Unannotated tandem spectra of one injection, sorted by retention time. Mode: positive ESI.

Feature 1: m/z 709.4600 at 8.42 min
masses = [135.111,184.068,187.128,195.076,215.136,227.122,245.135,259.206,309.275,311.301,312.294,323.091,337.095,365.134,366.133,366.184,367.108,367.141,401.281,402.291,445.310,523.361,693.469,706.461,707.341,707.449,707.491,709.457]
heights = [4,4,4,4,4,7,4,3,6,4,5,5,4,56,18,3,5,5,9,3,6,4,4,6,4,5,8,100]

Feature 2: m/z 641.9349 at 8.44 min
masses = [89.057,115.070,117.087,129.009,157.121,175.129,176.135,186.121,233.167,234.179,235.147,273.187,291.219,313.197,325.194,326.202,331.205,337.101,338.104,371.238,389.246,395.363,447.289,505.331,563.370,621.427,639.444,641.935]
heights = [6,12,20,6,9,24,8,18,34,9,6,9,14,10,100,16,8,100,21,8,12,11,35,19,10,13,9,99]

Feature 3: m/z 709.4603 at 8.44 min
masses = [125.093,179.137,184.071,223.129,227.125,229.148,261.136,279.050,283.103,309.281,323.088,325.200,337.101,357.258,365.132,366.137,367.113,369.294,395.229,397.222,401.280,403.232,420.233,481.250,489.342,528.431,707.457,709.458]
heights = [6,4,9,5,6,4,4,4,4,4,4,4,12,6,85,20,6,9,5,4,7,4,4,4,5,6,5,100]

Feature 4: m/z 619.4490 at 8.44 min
masses = [99.073,107.085,115.069,142.161,157.118,161.136,177.162,193.157,213.042,220.206,240.132,273.200,307.153,323.084,334.204,337.103,371.228,411.370,412.206,421.352,459.273,484.347,599.425,600.421,616.424,617.014,617.282,617.438]
heights = [26,21,28,23,19,26,21,21,36,21,24,20,20,20,20,43,20,75,21,19,53,19,96,46,100,21,32,97]

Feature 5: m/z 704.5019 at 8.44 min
masses = [133.080,177.108,184.069,191.103,233.077,233.173,234.180,267.183,311.294,337.099,365.134,366.139,371.220,391.281,397.234,401.226,459.266,505.342,528.425,563.362,685.473,687.478,688.480,689.490,701.470,702.434,702.485,704.494]
heights = [6,12,15,10,5,6,5,5,10,8,89,16,5,5,5,5,7,5,6,5,7,100,27,5,12,9,8,6]

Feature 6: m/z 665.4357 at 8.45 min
masses = [89.054,117.085,122.096,133.085,176.120,208.101,213.115,227.125,228.131,247.209,309.276,320.251,325.199,326.202,337.105,357.262,365.027,365.133,366.140,367.120,401.287,419.318,445.315,507.263,519.399,607.298,663.403,665.431]
heights = [8,4,5,7,4,4,5,6,4,6,5,4,49,11,6,7,4,84,10,4,11,6,17,6,5,5,4,100]

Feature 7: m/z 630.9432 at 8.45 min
masses = [108.081,115.069,117.087,118.090,133.081,157.099,173.114,175.131,233.173,234.175,291.213,295.220,302.198,313.192,315.028,325.196,326.200,331.210,353.239,367.265,371.093,505.319,613.408,621.416,623.941,627.444,629.402,629.442]
heights = [19,16,44,19,45,14,13,56,65,20,18,13,12,13,12,100,36,15,11,12,14,13,13,12,14,17,23,34]

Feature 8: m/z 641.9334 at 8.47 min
masses = [117.086,118.091,157.097,157.119,175.129,176.131,186.123,206.140,215.143,233.175,255.153,279.227,291.211,313.198,325.196,326.203,337.100,338.107,371.238,389.255,390.252,447.295,505.339,563.369,621.406,638.465,639.451,641.936]
heights = [21,11,9,17,41,11,18,9,11,14,13,10,16,10,100,24,62,13,19,14,15,21,22,9,15,9,8,88]

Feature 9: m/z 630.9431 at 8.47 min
masses = [99.075,117.088,133.083,149.056,149.089,175.069,175.129,204.148,213.149,233.170,234.175,279.228,283.167,291.212,301.019,321.166,325.198,326.201,331.204,389.254,421.192,425.308,437.326,563.381,615.446,619.392,621.421,629.395]
heights = [15,12,29,10,12,12,42,11,13,15,11,11,11,14,10,12,100,39,22,16,11,17,10,13,10,10,18,25]

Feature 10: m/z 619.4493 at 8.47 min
masses = [87.044,117.090,175.130,183.162,211.127,233.167,277.042,291.212,309.174,337.107,351.136,356.248,367.269,395.146,411.363,412.361,437.243,445.373,459.273,460.278,561.229,562.221,599.427,600.434,616.438,617.292,617.426,617.468]
heights = [3,3,8,3,4,4,3,6,4,3,3,4,4,4,9,5,3,4,10,3,6,4,20,11,15,100,7,9]

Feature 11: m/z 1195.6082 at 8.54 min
masses = [579.328,580.324,599.427,601.307,602.315,615.289,617.284,618.288,619.288,620.287]
heights = [2,1,3,11,6,3,100,28,10,2]

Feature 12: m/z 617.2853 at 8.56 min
masses = [121.094,124.997,133.084,139.115,149.044,169.020,180.986,195.144,223.026,275.027,303.160,305.255,313.221,319.113,331.083,367.038,395.353,431.107,459.264,481.253,487.160,505.183,561.237,599.426,613.401,614.424,615.409,615.429]
heights = [25,28,29,19,22,29,37,20,20,19,20,19,25,26,24,19,19,42,19,37,24,35,76,66,32,38,96,100]

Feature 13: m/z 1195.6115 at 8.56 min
masses = [142.076,180.988,201.128,333.706,349.304,437.300,549.215,579.324,595.324,596.326,597.330,599.440,601.310,602.318,604.311,615.407,617.295,617.379,617.453,618.298,619.290,623.297,657.327,698.874,720.555,739.167,784.368,829.022]
heights = [1,1,1,2,1,1,1,2,3,3,1,2,21,6,1,2,100,3,1,38,8,2,2,1,1,1,1,2]

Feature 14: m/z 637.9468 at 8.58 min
masses = [115.071,117.086,157.115,173.115,175.128,215.133,231.155,232.177,233.167,289.200,291.214,311.186,313.196,325.197,326.201,337.102,338.107,395.365,407.304,411.358,445.273,505.322,563.364,621.417,622.449,623.411,635.410,636.409]
heights = [65,21,14,21,25,14,14,9,18,15,25,14,10,88,32,100,31,12,13,11,8,9,9,9,12,7,18,8]

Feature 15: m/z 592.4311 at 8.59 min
masses = [133.085,157.122,180.986,198.997,203.124,219.003,234.997,237.050,262.991,275.064,281.006,293.111,319.056,331.205,347.121,349.179,375.118,375.243,393.124,393.344,411.361,412.363,421.189,429.368,449.191,505.254,523.266,579.327]
heights = [4,7,27,10,7,4,7,43,100,5,5,34,42,5,7,12,40,5,24,7,12,5,4,7,83,39,24,44]

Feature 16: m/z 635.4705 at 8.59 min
masses = [108.086,115.070,116.076,145.077,149.060,175.129,177.110,215.141,233.169,271.186,275.074,289.205,289.239,325.199,337.103,356.763,365.243,369.229,413.310,427.271,443.251,449.182,556.391,565.358,626.393,632.422,633.311,633.467]
heights = [12,100,18,14,13,38,15,12,30,16,12,13,11,81,52,11,13,16,12,12,12,12,12,13,14,20,29,29]

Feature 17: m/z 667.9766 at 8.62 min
masses = [117.086,118.091,133.082,157.118,175.129,176.133,177.111,186.121,233.171,273.184,283.261,291.214,325.197,326.196,337.100,349.260,365.134,367.135,407.302,425.316,447.295,484.438,505.343,506.336,601.316,653.486,665.434,666.434]
heights = [38,9,10,21,75,9,9,12,41,12,58,25,47,8,9,13,54,8,17,9,10,8,9,8,12,10,100,35]

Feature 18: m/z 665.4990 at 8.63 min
masses = [99.076,108.084,115.071,117.087,133.082,157.124,175.130,176.134,186.121,233.173,234.175,265.174,275.195,291.215,309.223,325.197,326.211,349.256,365.135,366.139,389.251,407.302,425.306,447.288,465.344,502.445,601.302,663.436]
heights = [10,10,9,67,18,8,65,13,12,100,11,10,8,39,17,57,8,15,95,9,11,9,10,19,16,21,9,17]

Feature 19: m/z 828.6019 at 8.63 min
masses = [89.055,133.083,163.073,177.113,184.066,221.136,283.260,291.267,307.263,309.276,310.280,311.280,335.290,336.293,353.298,365.138,441.361,442.345,483.362,515.274,589.305,590.317,591.308,811.581,812.574,825.432,826.413,828.599]
heights = [3,14,2,5,3,3,1,2,4,100,26,3,4,2,6,2,2,2,2,1,5,3,2,4,2,1,1,8]

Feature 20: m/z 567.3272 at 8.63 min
masses = [127.069,143.029,154.124,169.026,171.024,189.036,199.095,203.013,215.123,216.125,227.090,243.137,245.100,251.176,263.154,265.131,269.226,281.066,303.172,309.058,309.305,327.334,375.213,465.248,552.372,564.351,564.395,565.370]
heights = [11,100,10,9,17,32,42,12,27,17,33,11,48,10,10,9,10,11,16,19,9,10,11,11,9,14,17,13]

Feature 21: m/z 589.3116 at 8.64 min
masses = [115.034,125.020,143.030,149.058,163.050,163.065,189.038,199.094,201.049,209.055,227.092,233.087,245.102,265.118,266.118,309.055,321.170,323.144,379.210,380.206,397.220,398.212,477.191,533.243,534.243,586.420,587.431,589.311]
heights = [7,9,54,8,10,8,28,12,7,40,7,8,13,19,7,24,9,27,34,15,43,7,8,23,15,9,23,100]

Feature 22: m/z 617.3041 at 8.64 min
masses = [137.032,159.015,167.063,175.128,177.024,179.064,180.067,195.059,259.032,260.038,269.134,275.026,315.095,331.093,333.098,351.137,389.167,390.174,431.104,487.166,505.176,515.237,543.230,561.240,562.248,614.431,615.432,617.303]
heights = [3,3,10,4,3,21,2,5,26,3,33,15,61,7,8,6,13,4,5,7,3,11,7,13,5,7,8,100]

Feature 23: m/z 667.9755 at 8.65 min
masses = [99.077,115.073,117.087,157.117,175.129,176.135,186.117,187.126,215.141,233.172,251.186,283.260,291.215,309.220,325.196,326.198,349.256,365.134,366.133,389.249,407.297,447.289,505.333,563.375,564.386,621.416,665.434,666.437]
heights = [11,17,72,24,95,13,22,10,16,100,9,29,33,17,24,9,15,62,16,25,10,17,13,13,10,12,91,39]

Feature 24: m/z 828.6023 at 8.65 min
masses = [131.066,133.083,134.085,163.071,177.106,184.068,195.120,237.135,245.190,275.197,291.265,307.255,309.275,310.280,311.279,335.297,353.303,397.347,442.360,483.379,515.268,589.307,811.570,825.424,825.589,826.528,826.568,828.602]
heights = [2,11,3,2,9,11,3,2,2,2,3,4,100,21,3,3,2,2,2,3,6,4,4,2,2,2,2,14]

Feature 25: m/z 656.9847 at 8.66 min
masses = [87.041,115.073,117.087,118.090,133.081,157.121,161.111,175.129,177.107,215.158,233.173,245.137,261.174,291.212,292.218,309.225,337.099,349.269,389.244,447.284,483.348,496.432,503.305,506.326,563.367,643.455,654.474,655.432]
heights = [17,13,100,13,18,33,14,98,26,11,48,13,11,34,16,28,19,16,20,19,24,11,17,11,12,58,17,38]

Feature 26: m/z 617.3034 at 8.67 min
masses = [167.063,177.024,179.062,180.067,195.057,259.034,269.133,270.137,275.027,287.095,315.094,316.097,317.173,331.088,333.106,351.142,389.168,401.275,487.174,505.182,515.235,543.230,561.238,562.244,614.429,615.409,615.443,617.303]
heights = [3,4,18,3,7,18,26,4,11,5,49,9,3,11,5,5,17,2,6,3,6,9,17,5,5,3,3,100]

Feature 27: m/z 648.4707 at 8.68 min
masses = [99.078,117.083,133.083,141.061,149.053,157.117,175.126,233.167,239.148,281.133,309.273,315.285,319.216,321.195,337.102,337.232,338.104,347.225,355.218,365.131,371.172,395.124,407.132,452.306,645.343,645.439,646.388,648.467]
heights = [4,6,5,2,5,2,3,5,3,7,3,3,4,3,100,2,6,2,2,2,2,3,2,2,5,3,2,14]

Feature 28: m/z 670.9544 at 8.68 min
masses = [117.086,133.080,157.100,157.119,175.128,176.132,177.110,186.120,233.170,234.177,255.155,283.257,291.214,302.201,325.196,331.211,365.134,366.132,371.236,389.243,447.286,448.295,505.330,545.364,563.373,667.447,668.477,670.954]
heights = [42,10,12,15,44,11,10,28,31,10,9,15,28,10,12,16,29,10,10,30,13,9,17,11,21,12,13,100]

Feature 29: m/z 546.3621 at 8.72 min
masses = [151.071,169.045,177.051,179.067,180.071,195.063,197.079,205.046,207.061,208.066,213.072,221.115,223.057,224.059,225.072,233.042,241.067,251.052,251.127,252.056,269.063,270.066,279.120,280.125,297.131,307.118,325.125,381.188]
heights = [3,5,19,19,2,9,2,10,18,3,2,2,65,6,3,7,15,100,3,12,28,4,14,4,6,8,12,4]

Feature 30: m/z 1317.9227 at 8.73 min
masses = [171.115,175.131,175.170,233.170,273.148,283.011,305.182,466.355,508.536,582.455,617.325,652.559,663.357,721.591,759.598,782.581,786.595,827.991,900.807,924.081,981.654,1100.318,1100.822,1313.759,1313.977,1315.889,1315.969,1317.930]
heights = [10,12,7,17,7,7,7,8,9,7,8,8,7,7,14,9,10,7,13,8,7,8,7,9,22,7,9,100]

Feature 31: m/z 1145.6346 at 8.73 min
masses = [131.085,184.074,309.281,323.150,385.699,428.174,444.920,475.328,515.140,521.231,529.329,537.283,550.945,551.316,583.453,598.822,613.400,615.322,616.343,617.304,617.404,618.305,619.316,637.820,665.662,731.444,800.160,1143.541]
heights = [2,3,2,2,3,2,2,2,2,2,3,3,2,13,4,2,3,10,4,100,2,29,7,2,4,2,3,3]

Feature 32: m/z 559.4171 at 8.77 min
masses = [109.096,123.078,124.079,151.111,153.052,167.138,169.119,170.024,173.097,175.153,180.074,191.143,199.146,207.144,209.151,215.041,219.062,228.174,229.044,237.073,265.066,283.153,313.262,325.194,333.194,396.212,557.404,559.416]
heights = [5,2,2,4,2,3,4,2,2,2,2,4,2,2,12,2,2,2,2,4,5,2,3,6,2,2,2,100]

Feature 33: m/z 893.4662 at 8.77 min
masses = [117.087,133.083,189.105,283.263,287.249,291.192,307.256,308.296,309.272,319.231,327.283,343.743,373.246,427.233,448.028,455.255,551.318,552.325,553.316,591.305,868.899,877.602,878.589,879.601,889.643,890.552,890.652,891.605]
heights = [3,6,3,3,3,3,4,3,6,3,3,3,3,3,3,4,100,30,6,3,3,18,5,4,3,4,4,4]

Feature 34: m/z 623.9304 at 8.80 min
masses = [95.081,131.064,133.081,149.130,175.129,177.159,203.125,211.143,221.130,233.175,243.141,261.159,273.198,283.259,294.214,309.281,310.279,325.195,387.321,389.246,437.335,451.309,465.370,505.330,607.445,621.314,621.407,622.413]
heights = [12,9,13,9,16,9,14,9,9,11,9,9,14,12,10,39,13,66,10,10,10,10,16,10,11,16,100,64]

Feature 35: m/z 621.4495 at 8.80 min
masses = [109.098,117.088,145.077,175.129,183.097,233.174,270.704,271.080,277.106,293.212,295.226,309.276,325.190,329.266,337.158,353.119,389.259,407.294,409.182,421.350,505.316,523.257,532.879,571.484,607.432,618.437,619.289,619.435]
heights = [20,42,26,41,54,61,26,26,20,51,22,100,24,23,24,19,36,35,31,21,25,21,20,20,19,27,34,33]

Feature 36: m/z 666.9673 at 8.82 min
masses = [97.063,115.072,116.076,117.086,133.078,157.117,159.136,173.112,175.126,177.107,185.113,209.114,231.155,233.172,309.284,325.195,329.189,365.132,366.135,379.252,387.234,445.274,482.356,503.325,619.397,664.410,665.350,665.436]
heights = [6,51,7,14,10,11,8,7,19,6,17,6,17,25,12,34,6,77,8,6,8,15,6,7,8,8,11,100]

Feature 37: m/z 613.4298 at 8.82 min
masses = [81.064,97.062,99.119,105.027,107.027,132.073,137.087,163.147,174.089,175.089,189.165,201.162,231.053,235.124,255.202,273.248,309.279,310.277,311.279,321.126,331.170,331.221,393.381,395.365,413.363,611.361,611.440,613.426]
heights = [1,1,1,1,1,1,1,1,1,1,1,1,1,1,1,1,2,4,2,1,2,1,1,1,1,1,2,100]

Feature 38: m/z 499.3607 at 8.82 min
masses = [105.027,111.065,119.045,153.008,165.167,189.160,209.129,213.149,227.134,245.191,261.104,263.171,295.214,313.276,327.223,331.301,350.263,360.259,365.345,375.191,402.173,479.341,481.312,483.298,497.291,497.330,497.367,499.364]
heights = [4,4,6,5,4,6,4,7,5,5,18,4,4,5,7,5,4,4,4,5,4,6,4,4,4,6,21,100]

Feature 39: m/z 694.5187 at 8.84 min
masses = [117.087,118.089,135.091,157.121,166.124,175.129,177.107,186.118,215.165,233.076,233.169,291.211,309.276,310.280,349.257,379.249,389.241,407.300,441.351,465.346,503.313,505.337,679.496,691.372,691.433,691.506,692.472,692.548]
heights = [29,8,8,8,7,36,10,9,8,6,46,20,100,11,14,11,6,6,5,8,6,8,14,6,7,7,6,6]

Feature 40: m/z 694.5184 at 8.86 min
masses = [115.071,117.087,133.084,157.119,169.119,175.129,231.156,233.172,291.215,292.214,309.223,309.276,310.279,311.286,337.101,349.253,367.268,371.239,389.252,407.293,447.293,505.339,523.382,621.415,679.456,679.494,691.462,692.451]
heights = [12,23,12,15,8,58,5,62,17,10,6,100,12,8,8,10,13,5,12,5,11,7,8,5,11,15,7,6]

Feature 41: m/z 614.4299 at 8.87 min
masses = [90.089,107.082,133.083,137.089,145.101,191.063,191.176,227.013,227.122,255.119,255.207,272.182,275.056,275.089,309.282,317.169,318.177,319.183,321.064,331.170,337.097,395.368,396.365,459.276,611.451,612.418,612.580,614.428]
heights = [4,9,8,4,6,5,7,4,4,6,6,4,4,4,4,9,5,6,5,4,4,5,8,4,5,4,6,100]

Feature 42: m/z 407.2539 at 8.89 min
masses = [105.028,105.066,118.983,136.996,137.037,137.999,139.003,155.008,164.992,165.024,165.990,183.001,183.115,193.063,203.140,213.168,219.141,221.051,243.129,249.128,250.175,251.173,255.136,266.154,268.178,283.257,284.269,307.084]
heights = [4,4,17,85,4,3,4,9,100,5,6,8,3,4,3,3,4,6,3,4,5,4,3,3,3,7,8,3]

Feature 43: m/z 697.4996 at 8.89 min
masses = [117.086,157.120,175.129,176.132,186.119,215.144,215.154,233.172,244.161,273.189,291.212,309.276,310.277,315.122,349.053,349.255,367.062,367.266,389.249,423.130,447.289,479.191,483.354,505.337,553.265,563.378,679.452,679.498]
heights = [74,26,100,15,39,18,19,68,13,16,48,58,16,19,27,22,22,18,33,29,29,36,13,26,15,14,13,20]

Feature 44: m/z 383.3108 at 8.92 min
masses = [79.044,83.080,95.081,106.066,107.075,129.043,133.049,145.090,147.113,148.064,149.100,151.072,159.119,161.128,168.093,177.109,189.086,225.156,235.100,267.183,269.136,291.293,305.223,328.182,383.312]
heights = [10,8,11,8,21,6,8,8,7,6,10,6,5,5,12,6,6,8,5,5,5,5,6,5,100]

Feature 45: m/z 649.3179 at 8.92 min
masses = [211.128,221.007,223.018,239.019,249.002,267.020,268.012,285.025,286.025,291.117,295.007,309.276,313.018,314.019,331.023,337.103,338.103,369.080,448.208,521.269,549.258,593.252,595.271,631.499,633.441,646.400,647.447,649.315]
heights = [5,6,7,5,6,7,11,18,4,5,6,37,13,7,13,100,26,6,4,4,5,6,12,4,4,5,10,42]

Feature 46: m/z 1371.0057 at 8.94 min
masses = [115.069,117.085,119.045,157.123,175.128,199.165,223.142,233.169,251.185,291.213,309.219,349.256,350.260,407.298,408.303,465.344,523.376,625.826,639.443,639.477,697.508,780.445,832.626,900.355,1061.493,1354.005,1368.667,1370.997]
heights = [9,32,6,6,34,6,5,55,7,11,10,14,7,13,7,13,13,6,7,9,17,5,6,6,6,12,6,100]

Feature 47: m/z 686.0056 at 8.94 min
masses = [115.072,117.087,133.083,157.097,157.121,158.122,175.129,177.107,215.160,233.174,239.144,291.211,307.213,307.257,331.208,337.106,355.210,367.064,367.270,369.077,389.243,407.297,425.313,449.316,483.360,563.363,683.457,684.461]
heights = [39,93,21,21,24,17,100,14,22,69,14,30,14,14,15,19,15,28,19,19,15,27,15,15,16,20,37,16]

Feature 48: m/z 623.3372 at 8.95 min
masses = [143.100,151.109,177.107,184.072,221.031,275.196,279.056,279.226,283.171,309.029,313.233,314.237,325.195,333.115,337.103,343.109,357.257,358.250,375.191,393.198,437.240,521.278,523.283,567.273,621.311,621.410,621.534,623.335]
heights = [6,5,4,11,4,4,5,4,7,4,15,6,6,4,7,5,18,5,5,10,7,9,5,21,6,100,4,82]

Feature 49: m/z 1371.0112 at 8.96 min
masses = [115.071,117.093,159.135,175.129,184.071,191.132,233.169,234.182,253.120,289.200,291.215,349.254,387.238,407.308,432.279,465.344,581.435,639.470,690.420,742.561,744.567,896.460,934.428,978.463,1295.039,1368.661,1368.995,1371.012]
heights = [27,23,8,38,8,8,40,8,6,10,36,20,7,17,9,10,8,7,7,7,7,7,10,8,6,12,13,100]

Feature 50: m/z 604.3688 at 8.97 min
masses = [117.013,125.019,153.014,171.029,178.993,181.009,197.005,206.991,209.078,215.018,224.998,227.086,243.015,253.071,271.004,281.059,283.151,289.021,299.082,309.132,309.275,327.137,355.137,365.135,411.200,412.205,601.429,602.438]
heights = [15,19,59,13,19,20,100,25,40,28,93,15,21,21,13,36,15,13,13,51,45,15,52,33,50,14,32,13]

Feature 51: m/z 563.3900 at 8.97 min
masses = [121.102,123.040,125.056,135.113,151.070,153.051,165.087,167.137,171.062,207.096,207.133,227.120,228.142,235.129,249.141,251.124,252.130,261.113,265.253,267.154,309.276,310.282,311.284,325.196,327.198,511.234,560.370,563.393]
heights = [8,6,8,4,6,9,5,5,10,21,72,9,4,4,10,18,5,11,13,4,100,15,4,22,7,4,5,6]

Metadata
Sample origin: Homo sapiens
Instrument: maXis
Study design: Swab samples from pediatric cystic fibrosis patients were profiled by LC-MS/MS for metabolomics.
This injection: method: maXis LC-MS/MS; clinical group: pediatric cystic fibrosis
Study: Pediatric CF samples
Tags: Cystic fibrosis, pediatric
MassIVE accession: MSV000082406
